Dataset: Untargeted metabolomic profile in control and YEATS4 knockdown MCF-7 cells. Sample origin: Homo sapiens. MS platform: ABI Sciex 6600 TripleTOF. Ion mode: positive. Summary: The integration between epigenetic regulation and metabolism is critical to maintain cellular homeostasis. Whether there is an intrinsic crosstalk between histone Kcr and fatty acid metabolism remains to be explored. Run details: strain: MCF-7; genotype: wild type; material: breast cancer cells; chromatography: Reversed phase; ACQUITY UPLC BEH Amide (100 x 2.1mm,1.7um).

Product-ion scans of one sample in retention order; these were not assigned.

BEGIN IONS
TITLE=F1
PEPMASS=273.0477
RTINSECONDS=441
44.033 25
70.066 100
72.081 50
81.014 25
83.058 50
84.048 25
85.031 50
93.038 50
96.051 50
97.038 100
98.036 25
98.988 50
100.073 25
102.056 25
110.009 25
111.046 75
112.088 50
113.075 25
116.072 50
121.032 50
139.041 50
269.142 50
END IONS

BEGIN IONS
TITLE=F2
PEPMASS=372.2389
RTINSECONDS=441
46.065 40
50.949 20
69.035 20
70.070 40
84.083 80
89.058 20
104.055 40
111.049 40
112.057 20
123.030 20
128.956 20
129.105 40
130.057 20
136.068 20
137.073 20
141.073 20
143.910 20
147.080 40
163.046 40
167.150 20
181.142 20
244.141 100
END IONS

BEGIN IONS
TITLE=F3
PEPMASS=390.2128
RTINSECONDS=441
73.969 25
84.081 100
110.073 25
115.085 25
122.066 25
123.069 25
129.108 75
130.086 25
133.063 25
141.070 25
147.121 100
148.045 25
152.059 50
153.056 25
156.019 25
169.063 25
174.068 25
186.128 50
204.145 50
244.136 75
372.208 50
390.215 50
END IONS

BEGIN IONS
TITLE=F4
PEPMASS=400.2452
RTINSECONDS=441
60.047 10
61.011 10
70.067 17
97.032 28
98.038 10
102.058 20
103.060 7
106.050 7
110.075 7
113.071 7
127.093 10
129.065 7
136.066 59
137.073 17
155.088 17
196.960 13
250.104 46
251.107 100
294.165 10
299.115 17
329.202 38
400.245 78
END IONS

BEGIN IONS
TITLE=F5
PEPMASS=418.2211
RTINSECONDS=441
70.067 21
102.058 16
112.088 11
115.055 11
136.066 11
147.084 5
158.095 16
170.064 11
175.125 11
185.105 11
188.065 11
206.081 11
250.101 11
251.105 16
255.116 11
270.128 11
287.145 11
289.180 11
383.176 11
400.251 16
401.187 11
418.223 100
END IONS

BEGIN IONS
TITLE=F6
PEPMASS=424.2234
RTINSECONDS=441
54.000 6
70.070 17
84.047 6
85.031 6
100.074 6
102.059 6
111.138 6
145.066 6
147.112 6
154.062 6
175.121 17
198.956 12
262.151 12
274.155 12
286.165 17
293.122 12
304.175 100
352.200 12
364.019 12
388.197 12
418.229 12
424.220 17
END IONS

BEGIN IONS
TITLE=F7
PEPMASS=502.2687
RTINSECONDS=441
70.070 50
110.065 25
116.072 25
120.970 25
129.108 50
133.063 25
156.113 25
159.086 25
175.123 25
177.975 25
181.076 25
184.202 25
219.035 25
226.143 25
241.092 50
244.183 50
259.111 25
304.172 50
308.768 25
315.038 50
387.222 75
484.263 100
END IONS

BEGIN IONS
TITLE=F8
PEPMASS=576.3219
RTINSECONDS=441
129.102 4
133.099 2
134.926 2
152.066 4
166.907 2
191.992 2
194.113 2
214.158 2
230.091 2
234.030 2
236.732 2
241.146 2
276.173 4
292.026 2
308.099 2
356.205 4
373.241 4
387.236 4
392.211 4
479.266 4
502.297 4
576.327 100
END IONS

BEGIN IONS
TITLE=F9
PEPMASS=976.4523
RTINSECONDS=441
125.994 10
131.128 10
138.990 10
189.883 10
197.057 10
212.828 10
213.078 10
262.042 10
280.335 10
286.174 10
289.020 10
290.805 10
303.070 10
304.094 10
314.021 10
373.225 10
452.176 10
459.389 10
463.050 10
576.313 65
851.460 19
976.451 100
END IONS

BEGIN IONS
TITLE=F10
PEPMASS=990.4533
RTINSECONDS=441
70.065 50
183.050 25
184.105 25
190.112 25
194.146 25
213.156 25
219.116 50
220.085 25
247.815 25
248.054 25
250.104 25
251.889 25
272.180 25
274.839 25
325.985 25
326.190 25
331.655 25
418.212 50
491.197 50
516.252 100
587.289 50
976.460 75
END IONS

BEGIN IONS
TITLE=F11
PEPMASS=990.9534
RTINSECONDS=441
173.927 25
200.843 25
211.052 25
219.106 25
223.167 25
227.040 25
264.165 25
312.029 25
330.083 25
343.168 25
348.069 25
370.150 25
372.300 25
381.459 25
435.675 25
480.032 25
480.574 25
516.258 100
668.369 50
805.479 50
908.911 50
930.438 50
END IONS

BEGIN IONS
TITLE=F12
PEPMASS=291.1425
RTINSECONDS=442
70.067 100
72.081 5
88.041 23
112.091 3
113.075 7
115.091 10
116.074 78
130.065 2
131.050 5
133.098 5
134.050 10
158.100 8
159.081 16
176.073 24
228.108 3
246.118 15
291.145 7
END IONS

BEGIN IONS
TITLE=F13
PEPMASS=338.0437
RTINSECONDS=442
46.065 11
70.067 100
72.087 11
88.041 21
101.066 16
112.092 11
113.075 11
115.089 16
116.076 64
126.070 11
131.046 11
133.105 11
134.050 16
158.059 16
159.081 37
176.076 32
182.094 11
183.084 11
204.036 21
240.058 11
246.118 27
291.140 21
END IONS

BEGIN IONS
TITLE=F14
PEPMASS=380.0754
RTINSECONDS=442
69.074 33
70.067 67
74.064 67
84.051 33
87.992 33
102.063 33
123.050 33
126.060 33
136.067 100
142.036 33
148.068 67
150.062 33
152.066 33
164.163 33
166.079 67
167.052 33
168.056 67
169.098 33
173.892 33
186.030 67
260.148 67
362.066 67
END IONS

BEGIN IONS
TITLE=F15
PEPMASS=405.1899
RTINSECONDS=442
70.070 25
71.069 25
84.083 50
97.031 50
101.954 25
107.074 25
116.070 25
120.965 25
123.147 25
124.981 25
129.108 50
130.089 25
136.062 25
149.028 25
158.102 50
175.127 100
185.063 50
203.120 50
265.113 50
273.131 75
290.153 75
405.191 100
END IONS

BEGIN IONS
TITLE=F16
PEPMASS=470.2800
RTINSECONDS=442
70.066 32
84.084 81
112.056 32
130.055 49
140.037 32
162.026 32
173.098 32
179.060 65
208.067 65
226.079 49
238.080 32
245.064 32
256.090 32
269.059 32
274.103 32
291.085 49
311.083 32
348.079 32
386.119 49
411.179 32
416.138 49
470.284 100
END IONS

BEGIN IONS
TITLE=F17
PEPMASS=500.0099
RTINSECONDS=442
47.932 25
110.076 50
111.052 25
114.014 25
127.089 75
129.153 25
130.053 25
142.011 25
167.032 25
170.055 25
171.158 75
198.844 25
203.106 25
217.097 25
219.903 25
225.045 25
238.087 50
239.834 25
245.044 25
331.094 50
402.023 100
402.218 50
END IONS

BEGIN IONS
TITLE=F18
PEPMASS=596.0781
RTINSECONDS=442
48.928 10
97.029 100
97.871 19
123.867 10
133.077 10
164.059 10
169.176 10
203.100 10
209.822 10
223.954 10
227.073 19
238.773 10
240.189 10
241.065 10
250.728 10
256.117 10
259.989 10
260.778 10
274.983 19
289.020 10
292.990 19
405.024 62
END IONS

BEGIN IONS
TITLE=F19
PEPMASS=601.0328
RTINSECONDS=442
61.927 8
69.042 8
70.063 8
136.084 8
142.008 8
164.944 8
166.859 8
187.066 8
195.116 8
201.802 8
210.117 8
213.129 24
229.124 8
243.028 8
296.955 8
307.019 8
406.125 16
407.239 100
426.999 24
504.298 16
536.020 16
596.222 16
END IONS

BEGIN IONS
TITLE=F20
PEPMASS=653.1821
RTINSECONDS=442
171.085 27
178.808 3
181.778 3
189.883 3
195.836 3
213.804 3
215.053 3
238.753 3
243.057 7
244.246 3
245.050 3
251.757 3
257.090 3
282.137 3
346.055 7
347.115 7
349.134 10
381.088 3
421.101 10
487.115 7
591.171 100
601.359 10
END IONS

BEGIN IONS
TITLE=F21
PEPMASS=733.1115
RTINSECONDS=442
64.936 16
128.124 16
136.992 16
158.930 16
176.926 16
178.083 33
181.890 16
224.095 16
232.090 33
235.000 33
235.253 16
248.720 16
283.222 16
309.151 16
316.103 16
345.183 16
386.067 33
473.168 33
591.188 100
604.054 49
622.050 33
733.117 49
END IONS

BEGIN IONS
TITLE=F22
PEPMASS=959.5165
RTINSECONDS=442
59.890 100
137.160 100
160.050 100
165.812 100
167.144 100
196.978 100
208.085 100
218.952 100
232.000 100
292.316 100
299.744 100
329.972 100
340.164 100
348.785 100
386.047 100
403.925 100
413.728 100
493.020 100
493.550 100
495.916 100
496.884 100
585.332 100
END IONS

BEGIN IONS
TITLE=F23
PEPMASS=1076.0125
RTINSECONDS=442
156.948 50
216.255 50
220.014 50
244.015 50
244.138 50
254.821 50
271.957 50
275.209 50
297.345 50
319.370 50
323.967 50
392.216 50
396.312 50
403.998 50
407.069 50
444.264 100
445.266 100
446.263 100
486.556 50
494.009 50
561.453 50
959.541 100
END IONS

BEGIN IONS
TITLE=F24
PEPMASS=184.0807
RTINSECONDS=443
45.035 8
56.051 4
58.066 2
60.083 14
71.075 34
80.977 4
86.100 92
98.988 56
104.110 8
125.003 100
166.072 5
184.078 6
END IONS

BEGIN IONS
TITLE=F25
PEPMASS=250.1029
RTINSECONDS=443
59.050 12
60.084 12
69.037 25
70.063 12
71.075 37
72.083 50
72.908 12
78.035 12
79.947 12
80.100 12
84.044 25
86.099 95
97.030 50
98.988 100
104.108 37
119.038 25
125.005 62
130.052 25
136.067 37
148.046 25
166.069 25
184.078 25
END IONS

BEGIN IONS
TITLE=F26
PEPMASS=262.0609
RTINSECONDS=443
46.065 2
60.082 5
71.076 6
78.989 2
81.036 2
84.083 9
85.032 3
86.099 36
88.040 2
140.943 2
142.040 2
158.955 10
161.965 3
166.966 2
176.969 2
182.087 2
184.975 100
202.988 6
244.046 6
262.062 3
END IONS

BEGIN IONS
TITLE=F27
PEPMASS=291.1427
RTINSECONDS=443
70.067 100
72.082 4
88.041 18
112.089 6
113.075 7
115.089 11
116.074 54
131.049 6
133.102 5
134.049 7
158.098 7
159.082 17
176.073 18
210.093 2
228.106 4
246.116 13
291.145 8
END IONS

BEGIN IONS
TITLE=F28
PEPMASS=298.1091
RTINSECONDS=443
61.015 8
70.067 100
88.041 25
112.089 8
113.072 12
115.089 21
116.076 98
131.054 12
133.100 16
134.052 8
136.064 77
136.941 8
141.070 8
158.059 16
159.086 16
176.071 22
193.117 8
210.101 8
228.106 16
239.122 12
246.130 12
291.138 21
END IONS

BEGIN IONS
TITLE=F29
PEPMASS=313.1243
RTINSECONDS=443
43.019 33
45.017 33
91.057 33
102.058 33
110.073 33
113.049 33
120.972 33
127.064 33
134.037 33
134.898 33
135.066 33
136.061 33
137.066 33
138.060 33
149.026 67
157.874 33
173.055 33
179.103 67
180.080 67
250.090 100
278.087 67
295.122 67
END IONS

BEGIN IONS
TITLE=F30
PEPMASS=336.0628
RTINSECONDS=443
44.958 5
46.067 5
70.030 5
75.999 5
79.030 5
81.047 5
84.046 35
87.054 5
97.031 40
98.032 19
103.055 5
104.111 19
104.848 5
110.066 5
113.052 5
123.056 42
124.042 100
126.057 24
128.050 5
133.066 14
138.063 10
202.990 10
END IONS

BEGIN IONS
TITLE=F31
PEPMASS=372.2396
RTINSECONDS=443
48.989 20
53.933 20
57.063 20
70.066 100
74.067 20
84.082 80
97.030 40
110.070 20
111.046 20
116.073 20
123.058 60
123.894 20
124.042 60
129.108 40
130.055 40
136.069 40
144.072 40
147.082 40
216.902 40
235.110 40
244.147 40
326.240 40
END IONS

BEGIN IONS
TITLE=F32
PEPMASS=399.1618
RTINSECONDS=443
56.050 5
74.062 3
84.047 3
97.031 37
102.058 29
136.067 62
145.040 4
163.045 2
232.095 2
250.101 100
298.112 8
END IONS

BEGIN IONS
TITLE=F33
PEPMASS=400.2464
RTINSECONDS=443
56.051 6
70.066 8
74.024 4
97.033 26
98.036 17
102.056 32
103.061 11
104.114 4
127.089 8
136.066 79
137.066 38
155.084 8
175.127 8
229.139 6
250.101 100
251.106 66
266.162 6
294.172 11
298.112 8
299.115 8
326.192 6
329.202 26
END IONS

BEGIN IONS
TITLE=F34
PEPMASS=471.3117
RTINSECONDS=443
70.066 8
72.082 100
97.031 6
130.063 3
136.066 6
137.079 3
208.065 6
225.098 14
226.162 6
227.112 6
250.108 6
251.113 6
273.115 6
291.126 8
325.236 6
351.889 6
372.237 11
374.186 6
387.108 8
400.253 11
453.186 6
471.311 65
END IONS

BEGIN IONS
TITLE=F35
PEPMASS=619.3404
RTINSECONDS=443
72.082 50
204.094 25
225.104 25
227.071 25
252.174 25
257.176 50
276.136 25
284.202 25
289.974 25
305.880 25
315.264 25
316.236 25
341.295 25
343.201 25
375.454 25
377.207 25
400.677 25
403.349 25
418.021 25
444.154 25
471.308 100
602.311 50
END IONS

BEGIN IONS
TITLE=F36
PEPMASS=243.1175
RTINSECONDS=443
70.030 33
73.019 33
74.024 33
83.058 33
86.074 33
88.024 33
95.069 33
98.988 33
102.014 33
109.041 33
110.075 100
112.030 33
113.052 33
115.955 33
121.049 33
129.109 33
132.082 33
134.052 33
140.023 33
144.823 33
152.064 33
163.081 33
END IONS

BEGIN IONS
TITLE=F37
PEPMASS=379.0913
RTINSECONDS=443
44.922 9
60.062 9
72.077 9
87.044 9
97.026 9
109.995 9
112.056 9
118.118 9
121.043 9
130.060 9
136.062 17
137.063 9
143.122 9
156.081 9
157.089 9
166.079 9
167.072 100
181.055 9
186.032 9
188.233 9
196.121 9
212.930 9
END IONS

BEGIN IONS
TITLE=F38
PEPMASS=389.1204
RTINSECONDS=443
42.973 3
59.063 3
70.070 3
71.070 3
81.043 3
110.075 3
110.871 3
111.044 3
112.048 3
122.078 30
127.048 3
129.058 6
130.061 3
133.087 3
136.059 3
152.059 100
164.082 6
167.077 6
170.068 6
268.057 15
356.348 6
372.204 6
END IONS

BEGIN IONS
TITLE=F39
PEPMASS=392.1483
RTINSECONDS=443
58.995 31
64.028 16
70.073 16
71.084 16
72.082 62
75.948 16
84.041 16
85.078 31
86.095 16
102.058 16
105.862 16
107.914 16
112.058 31
117.076 16
122.082 16
123.055 16
124.939 16
149.026 47
150.031 62
152.052 31
170.062 100
268.055 31
END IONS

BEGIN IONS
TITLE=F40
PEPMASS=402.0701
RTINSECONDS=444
44.050 58
70.068 14
97.029 14
98.036 14
99.036 14
102.058 29
112.052 29
113.976 14
116.079 14
129.914 14
136.062 29
137.071 43
142.030 100
147.036 14
155.084 14
172.101 14
184.171 14
186.041 14
209.100 14
216.050 14
251.113 29
287.993 29
END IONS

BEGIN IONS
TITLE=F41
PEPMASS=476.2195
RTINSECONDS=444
53.083 33
65.952 33
89.067 33
100.022 33
102.058 33
123.058 67
129.106 67
130.066 33
139.885 33
146.067 33
147.049 33
153.849 33
156.048 67
184.089 33
199.116 33
213.094 33
226.130 67
231.106 33
232.135 33
244.121 33
356.119 67
476.218 100
END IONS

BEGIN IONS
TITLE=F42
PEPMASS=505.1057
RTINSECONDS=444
70.068 4
77.979 4
83.947 4
97.030 4
124.050 4
128.083 4
129.101 4
136.069 9
152.061 100
177.118 4
228.053 4
231.966 4
232.092 4
235.095 4
238.141 9
239.201 4
243.050 4
247.059 4
254.162 4
290.112 4
301.160 4
364.085 17
END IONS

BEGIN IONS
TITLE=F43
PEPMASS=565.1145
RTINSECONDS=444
76.044 17
152.059 8
158.024 8
177.040 17
183.889 8
185.044 8
186.083 8
211.029 17
231.055 34
243.048 25
245.072 17
258.067 17
260.078 34
286.043 17
305.008 17
333.081 17
361.091 17
436.114 100
451.016 17
460.328 17
490.116 34
502.136 17
END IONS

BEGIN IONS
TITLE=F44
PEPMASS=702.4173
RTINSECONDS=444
134.870 7
171.863 7
195.181 7
196.180 7
203.996 7
211.023 7
213.057 13
245.061 7
250.116 7
277.042 7
308.114 7
324.109 7
326.880 7
366.218 7
411.114 7
424.013 13
426.442 7
465.990 7
477.215 7
491.062 7
502.041 7
702.410 100
END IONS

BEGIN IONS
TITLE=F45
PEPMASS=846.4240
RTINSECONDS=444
70.068 7
86.092 7
129.009 7
136.079 21
141.999 7
245.266 7
253.770 7
295.161 7
306.315 7
312.836 7
345.196 7
355.926 7
357.070 7
368.823 7
378.002 7
386.752 7
409.423 7
417.975 7
442.131 7
454.162 7
702.413 14
846.434 100
END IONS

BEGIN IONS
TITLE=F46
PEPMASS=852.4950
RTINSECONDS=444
81.044 13
135.079 13
162.970 13
176.063 13
177.980 13
193.098 13
307.046 13
330.299 13
369.868 13
389.146 13
390.859 13
394.158 13
398.253 13
439.260 13
458.205 13
461.396 13
470.229 13
488.257 13
775.650 27
846.446 27
846.773 27
852.500 100
END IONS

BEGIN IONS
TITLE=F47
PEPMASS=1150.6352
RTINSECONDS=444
78.076 18
112.018 18
121.060 18
133.132 18
176.127 18
185.919 18
191.782 18
195.767 18
208.860 18
223.065 18
245.024 18
307.874 18
320.375 18
321.851 18
328.381 18
373.159 18
466.898 18
852.496 74
981.379 37
1052.802 37
1145.273 37
1150.630 100
END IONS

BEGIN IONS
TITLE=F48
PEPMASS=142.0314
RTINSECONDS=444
42.035 4
44.051 100
END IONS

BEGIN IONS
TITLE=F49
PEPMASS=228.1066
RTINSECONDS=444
57.072 33
70.067 100
84.083 33
95.062 67
99.910 33
101.106 33
110.073 67
123.041 33
125.046 33
133.087 33
138.948 33
160.185 29
162.178 29
162.886 33
163.095 29
165.063 29
166.188 29
167.081 29
168.163 29
168.931 29
181.200 33
192.041 33
END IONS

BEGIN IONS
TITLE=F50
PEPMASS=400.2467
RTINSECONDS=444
56.052 6
61.017 6
69.035 6
70.069 6
74.063 6
97.029 22
98.032 15
102.058 42
103.062 12
108.906 6
112.091 6
127.094 9
136.067 100
137.067 55
155.091 9
250.105 60
251.109 79
294.164 12
299.109 19
311.207 9
329.204 31
400.250 73
END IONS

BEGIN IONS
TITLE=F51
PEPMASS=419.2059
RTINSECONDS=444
60.056 26
71.087 40
84.050 26
102.056 26
116.073 40
133.063 26
136.064 26
149.027 26
175.123 81
181.066 26
244.134 26
245.085 26
251.106 40
269.141 26
273.131 26
287.140 26
304.169 100
329.201 26
383.181 26
400.247 53
401.192 26
419.200 77
END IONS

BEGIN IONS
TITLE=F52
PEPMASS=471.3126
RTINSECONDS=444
70.068 5
72.082 100
84.083 3
126.058 3
130.058 3
193.103 5
208.071 5
209.073 3
225.091 8
226.157 5
256.088 3
257.090 3
273.122 3
274.107 3
291.142 3
330.082 3
360.162 3
372.239 5
374.181 3
471.308 33
END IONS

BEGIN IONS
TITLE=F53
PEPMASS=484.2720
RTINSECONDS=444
67.937 10
70.068 20
72.082 20
112.056 10
126.063 20
157.114 10
162.033 10
164.019 10
175.111 10
194.156 10
197.920 10
208.030 10
213.081 10
220.015 10
227.122 10
235.028 20
238.085 10
255.122 20
272.142 99
372.242 20
471.314 20
484.274 100
END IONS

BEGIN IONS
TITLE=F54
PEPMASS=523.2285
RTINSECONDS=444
75.925 33
84.883 33
122.138 33
126.063 33
131.007 33
147.121 33
157.052 33
199.826 33
213.075 33
220.881 33
227.122 33
227.981 67
243.811 33
255.111 33
258.069 33
265.074 33
272.138 33
281.142 33
286.918 33
292.345 33
484.277 100
523.225 100
END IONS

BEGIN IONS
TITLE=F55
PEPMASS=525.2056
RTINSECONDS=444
120.046 100
129.068 16
136.064 8
137.057 8
142.997 16
148.063 16
165.866 8
168.068 8
170.042 8
180.779 8
214.088 16
231.106 16
241.095 16
325.114 33
343.125 16
370.068 16
384.056 16
388.148 33
405.239 16
410.048 16
428.051 16
507.149 16
END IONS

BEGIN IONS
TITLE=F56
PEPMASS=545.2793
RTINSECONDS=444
72.934 10
83.060 10
98.906 10
99.924 10
105.052 10
120.043 10
123.059 10
139.950 10
140.080 10
142.033 10
147.121 10
149.871 10
152.040 10
187.112 10
199.136 10
204.146 19
245.081 10
249.155 10
301.203 100
416.241 19
509.084 19
527.251 19
END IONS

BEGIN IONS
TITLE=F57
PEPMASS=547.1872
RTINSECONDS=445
152.066 15
156.132 15
158.808 15
165.989 15
170.046 15
171.026 15
173.862 15
176.030 15
183.099 15
184.081 100
193.033 15
197.090 15
199.922 15
214.172 15
215.152 15
223.099 15
234.968 15
240.106 15
249.792 15
251.055 15
257.130 15
301.194 30
END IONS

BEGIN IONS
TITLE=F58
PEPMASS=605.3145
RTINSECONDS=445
134.847 10
151.000 10
152.059 19
166.068 10
190.125 10
229.132 10
248.082 10
248.871 10
256.061 10
261.901 10
270.249 10
273.931 10
295.096 10
299.029 10
301.057 10
320.108 19
443.085 29
459.198 19
476.101 19
543.113 94
547.202 19
605.311 100
END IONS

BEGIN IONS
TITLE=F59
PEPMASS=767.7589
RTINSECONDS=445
70.066 40
86.098 40
208.826 20
214.170 40
216.145 40
226.117 40
242.164 40
243.162 40
249.102 20
253.739 20
255.717 20
261.130 60
266.159 20
313.283 20
313.754 20
359.178 40
428.057 40
532.045 40
543.104 80
605.184 40
628.058 60
646.078 100
END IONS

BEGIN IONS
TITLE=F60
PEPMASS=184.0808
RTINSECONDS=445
45.034 8
56.049 2
60.082 9
71.075 31
80.976 3
86.099 100
98.988 53
104.111 9
125.003 94
166.070 4
184.082 7
END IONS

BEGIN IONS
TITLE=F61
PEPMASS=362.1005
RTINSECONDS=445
58.077 2
70.069 2
74.022 2
82.038 2
84.086 2
93.946 2
97.029 7
101.021 2
111.059 2
112.040 2
113.051 2
115.896 2
123.060 32
129.108 7
147.088 7
150.079 100
152.031 5
240.141 5
267.002 5
285.010 5
344.199 5
351.156 5
END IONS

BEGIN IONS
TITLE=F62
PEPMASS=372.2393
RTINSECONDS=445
46.065 25
70.067 75
72.082 25
84.042 50
102.042 25
110.076 50
111.047 25
111.851 25
123.061 50
127.086 25
129.108 100
132.085 25
134.047 50
135.885 25
136.069 25
145.001 25
147.080 100
150.081 75
163.047 50
185.233 50
226.164 50
275.188 50
END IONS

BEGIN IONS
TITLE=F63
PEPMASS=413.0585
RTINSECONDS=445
72.082 10
97.031 100
111.068 5
117.934 5
123.058 62
126.967 5
130.055 5
137.072 5
142.035 5
170.053 5
175.006 5
184.053 5
216.087 5
217.099 10
234.109 5
235.117 10
244.044 10
251.138 5
254.958 5
263.146 5
267.188 5
273.940 5
END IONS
